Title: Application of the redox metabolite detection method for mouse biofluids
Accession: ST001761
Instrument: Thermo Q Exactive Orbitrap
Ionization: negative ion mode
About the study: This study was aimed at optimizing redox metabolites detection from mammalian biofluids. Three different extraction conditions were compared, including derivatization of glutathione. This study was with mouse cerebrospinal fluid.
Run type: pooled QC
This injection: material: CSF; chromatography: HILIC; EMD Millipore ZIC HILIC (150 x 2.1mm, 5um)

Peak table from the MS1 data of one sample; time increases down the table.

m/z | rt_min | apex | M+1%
83.050 | 17.48 | 1.5e4 | -
394.965 | 17.50 | 1.2e5 | -
221.182 | 17.50 | 3.5e4 | -
80.965 | 17.53 | 1.4e5 | -
173.118 | 17.53 | 1.6e4 | -
174.954 | 17.53 | 1.5e4 | -
227.072 | 17.55 | 2.9e4 | -
163.077 | 17.55 | 2.5e4 | -
192.103 | 17.55 | 1.8e4 | -
97.030 | 17.55 | 1.7e4 | -
167.108 | 17.55 | 1.6e4 | -
208.954 | 17.55 | 1.5e4 | -
225.150 | 17.55 | 1.5e4 | -
115.040 | 17.58 | 1.3e5 | -
126.020 | 17.58 | 2.1e4 | -
191.129 | 17.58 | 1.8e4 | -
197.155 | 17.58 | 1.6e4 | -
94.038 | 17.58 | 1.6e4 | -
190.919 | 17.58 | 1.5e4 | -
394.966 | 17.60 | 1.7e5 | 14
166.023 | 17.60 | 2.6e4 | -
112.999 | 17.60 | 2.2e4 | -
126.092 | 17.60 | 1.7e4 | -
157.909 | 17.63 | 2.4e4 | -
130.096 | 17.63 | 1.7e4 | -
96.009 | 17.65 | 2.9e4 | -
288.887 | 17.65 | 2.5e4 | -
163.113 | 17.65 | 2.2e4 | -
296.884 | 17.65 | 2.1e4 | -
125.036 | 17.65 | 1.7e4 | -
154.972 | 17.68 | 2.6e4 | -
201.113 | 17.68 | 2.3e4 | -
152.984 | 17.68 | 1.9e4 | -
169.098 | 17.68 | 1.6e4 | -
276.927 | 17.68 | 1.5e4 | -
269.212 | 17.68 | 1.5e4 | -
118.041 | 17.70 | 7.6e4 | -
160.910 | 17.70 | 3.8e4 | -
158.909 | 17.70 | 3.3e4 | -
249.171 | 17.70 | 2.3e4 | -
166.066 | 17.73 | 2.8e4 | -
96.960 | 17.73 | 2.1e4 | -
158.976 | 17.73 | 1.7e4 | -
156.908 | 17.75 | 1.0e5 | -
410.836 | 17.75 | 2.4e4 | -
213.150 | 17.75 | 2.0e4 | -
134.047 | 17.75 | 1.8e4 | -
278.881 | 17.75 | 1.6e4 | -
336.868 | 17.78 | 5.6e4 | -
234.886 | 17.78 | 2.1e4 | -
130.087 | 17.78 | 1.9e4 | -
286.922 | 17.78 | 1.8e4 | -
127.051 | 17.78 | 1.6e4 | -
97.030 | 17.78 | 1.6e4 | -
306.985 | 17.80 | 2.7e4 | -
125.097 | 17.80 | 2.6e4 | -
364.991 | 17.80 | 2.1e4 | -
182.964 | 17.80 | 1.7e4 | -
153.031 | 17.80 | 1.6e4 | -
152.989 | 17.80 | 1.6e4 | -
118.009 | 17.83 | 3.2e4 | -
113.036 | 17.83 | 2.1e4 | -
123.009 | 17.83 | 1.6e4 | -
272.929 | 17.83 | 1.6e4 | -
129.092 | 17.85 | 1.8e5 | -
299.887 | 17.85 | 2.4e4 | -
152.984 | 17.85 | 1.5e4 | -
378.857 | 17.88 | 1.9e4 | -
89.043 | 17.88 | 1.7e4 | -
268.920 | 17.88 | 1.7e4 | -
270.893 | 17.88 | 1.6e4 | -
75.045 | 17.88 | 1.5e4 | -
96.977 | 17.90 | 6.1e4 | -
93.019 | 17.90 | 5.3e4 | -
169.087 | 17.90 | 3.8e4 | -
185.118 | 17.90 | 3.6e4 | -
330.922 | 17.90 | 3.2e4 | -
306.985 | 17.90 | 2.8e4 | -
96.985 | 17.90 | 2.8e4 | -
138.942 | 17.90 | 2.6e4 | -
355.878 | 17.90 | 2.6e4 | -
172.917 | 17.90 | 2.3e4 | -
212.075 | 17.90 | 1.8e4 | -
166.015 | 17.93 | 1.8e4 | -
173.118 | 17.95 | 2.0e4 | -
212.002 | 17.95 | 1.7e4 | -
89.061 | 17.95 | 1.5e4 | -
134.047 | 17.98 | 2.3e4 | -
194.940 | 17.98 | 1.7e4 | -
191.129 | 17.98 | 1.7e4 | -
199.134 | 18.00 | 2.4e4 | -
130.051 | 18.00 | 1.8e4 | -
152.983 | 18.00 | 1.5e4 | -
154.960 | 18.03 | 1.6e5 | -
120.972 | 18.03 | 1.3e5 | -
306.985 | 18.03 | 1.2e5 | -
364.991 | 18.03 | 1.1e5 | -
147.030 | 18.03 | 1.0e5 | -
145.014 | 18.03 | 3.0e4 | -
114.020 | 18.03 | 2.7e4 | -
370.854 | 18.03 | 1.7e4 | -
129.092 | 18.05 | 1.7e5 | -
134.047 | 18.05 | 3.0e4 | -
201.113 | 18.05 | 2.2e4 | -
251.165 | 18.05 | 1.8e4 | -
276.927 | 18.05 | 1.7e4 | -
242.221 | 18.05 | 1.6e4 | -
139.015 | 18.05 | 1.5e4 | -
188.954 | 18.05 | 1.5e4 | -
251.947 | 18.07 | 3.2e4 | -
143.035 | 18.08 | 2.3e4 | -
152.044 | 18.08 | 2.1e4 | -
191.020 | 18.08 | 2.0e4 | -
123.009 | 18.08 | 1.8e4 | -
169.087 | 18.11 | 3.9e4 | -
166.044 | 18.11 | 2.1e4 | -
158.976 | 18.13 | 2.3e4 | -
292.916 | 18.13 | 2.3e4 | -
232.950 | 18.13 | 1.9e4 | -
94.038 | 18.13 | 1.8e4 | -
96.977 | 18.16 | 5.3e4 | -
297.153 | 18.16 | 1.9e4 | -
126.020 | 18.16 | 1.7e4 | -
130.095 | 18.16 | 1.7e4 | -
299.887 | 18.16 | 1.6e4 | -
167.108 | 18.16 | 1.6e4 | -
121.041 | 18.18 | 3.6e4 | -
265.164 | 18.18 | 1.8e4 | -
344.853 | 18.18 | 1.8e4 | -
434.843 | 18.18 | 1.7e4 | -
174.954 | 18.18 | 1.6e4 | -
192.103 | 18.18 | 1.5e4 | -
191.108 | 18.18 | 1.5e4 | -
288.895 | 18.21 | 3.1e4 | -
240.059 | 18.21 | 1.6e4 | -
190.919 | 18.21 | 1.6e4 | -
130.051 | 18.21 | 1.6e4 | -
169.087 | 18.23 | 3.5e4 | -
294.180 | 18.23 | 2.8e4 | -
236.174 | 18.23 | 2.0e4 | -
436.827 | 18.23 | 1.8e4 | -
127.015 | 18.23 | 1.8e4 | -
163.040 | 18.23 | 1.6e4 | -
306.985 | 18.26 | 1.1e5 | -
364.991 | 18.26 | 1.1e5 | -
198.990 | 18.26 | 5.1e4 | -
332.063 | 18.26 | 3.7e4 | -
199.982 | 18.26 | 3.2e4 | -
197.097 | 18.26 | 2.2e4 | -
239.140 | 18.26 | 1.8e4 | -
194.940 | 18.26 | 1.6e4 | -
221.182 | 18.28 | 3.0e4 | -
223.134 | 18.28 | 3.0e4 | -
74.025 | 18.28 | 1.5e4 | -
167.038 | 18.31 | 2.5e4 | -
123.009 | 18.31 | 1.8e4 | -
96.960 | 18.31 | 1.6e4 | -
194.906 | 18.33 | 3.0e4 | -
208.954 | 18.33 | 2.0e4 | -
255.919 | 18.36 | 2.2e4 | -
179.056 | 18.36 | 1.7e4 | -
151.051 | 18.36 | 1.5e4 | -
151.040 | 18.38 | 1.7e5 | -
158.976 | 18.38 | 1.7e4 | -
136.040 | 18.41 | 5.0e4 | -
145.014 | 18.41 | 2.4e4 | -
340.204 | 18.41 | 1.5e4 | -
460.843 | 18.41 | 1.5e4 | -
192.103 | 18.41 | 1.5e4 | -
306.985 | 18.43 | 4.5e4 | -
364.991 | 18.43 | 3.9e4 | -
111.020 | 18.43 | 3.2e4 | -
86.025 | 18.43 | 2.1e4 | -
213.150 | 18.43 | 1.6e4 | -
236.105 | 18.43 | 1.5e4 | -
154.972 | 18.46 | 3.1e4 | -
221.182 | 18.46 | 3.0e4 | -
238.889 | 18.46 | 2.6e4 | -
130.087 | 18.46 | 1.6e4 | -
188.955 | 18.46 | 1.6e4 | -
242.221 | 18.48 | 1.5e4 | -
140.978 | 18.48 | 1.5e5 | -
410.887 | 18.48 | 1.6e4 | -
320.896 | 18.51 | 2.6e4 | -
163.077 | 18.51 | 2.3e4 | -
340.862 | 18.51 | 2.0e4 | -
377.861 | 18.51 | 1.6e4 | -
272.930 | 18.51 | 1.6e4 | -
176.942 | 18.53 | 4.5e4 | -
169.087 | 18.53 | 3.6e4 | -
89.061 | 18.53 | 1.7e4 | -
212.002 | 18.53 | 1.6e4 | -
115.040 | 18.56 | 1.2e5 | -
96.977 | 18.56 | 6.2e4 | -
238.889 | 18.56 | 2.4e4 | -
183.139 | 18.56 | 1.9e4 | -
260.929 | 18.56 | 1.7e4 | -
354.879 | 18.58 | 7.8e4 | -
182.010 | 18.58 | 2.8e4 | -
299.888 | 18.58 | 2.2e4 | -
